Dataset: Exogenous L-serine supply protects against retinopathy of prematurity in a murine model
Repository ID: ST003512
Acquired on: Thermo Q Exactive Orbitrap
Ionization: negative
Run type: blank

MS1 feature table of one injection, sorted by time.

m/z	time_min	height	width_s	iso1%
235.0727	5.98	9.5e3	16	-
242.0783	5.98	8.9e3	11	-
906.1220	5.98	7.2e3	32	-
115.5778	5.98	6.9e3	12	-
229.1084	5.98	6.8e3	9	-
147.0742	6.00	1.4e4	70	-
284.1255	6.00	9.3e3	11	-
107.0144	6.02	2.4e4	39	-
101.0051	6.02	1.2e4	26	-
129.0906	6.02	9.1e3	24	-
263.1040	6.02	8.6e3	28	-
122.0233	6.02	6.1e3	13	-
94.9960	6.05	2.4e4	53	-
234.9312	6.05	1.1e4	32	-
574.9217	6.05	9.0e3	9	-
143.0812	6.05	8.5e3	28	-
157.0856	6.05	8.3e3	12	-
256.1193	6.05	7.8e3	18	-
277.0005	6.05	7.5e3	18	-
217.0912	6.07	9.0e3	52	-
134.0458	6.09	2.4e4	24	-
163.1114	6.09	1.1e4	44	-
216.9206	6.09	9.4e3	14	-
157.3152	6.09	6.2e3	12	-
78.3855	6.11	1.2e4	33	-
254.9056	6.11	1.1e4	43	-
198.8636	6.11	9.9e3	13	-
202.1084	6.11	9.7e3	20	-
188.0200	6.11	8.4e3	10	-
84.7073	6.13	1.3e4	22	-
105.0319	6.13	1.1e4	9	-
69.9172	6.13	1.1e4	54	-
159.0080	6.13	9.4e3	36	-
185.0649	6.13	7.3e3	11	-
187.2159	6.16	7.1e3	49	-
827.8622	6.16	6.9e3	7	-
91.0447	6.16	5.5e3	12	-
174.0852	6.18	1.1e4	51	-
259.0939	6.18	9.5e3	28	-
150.0488	6.18	8.8e3	18	-
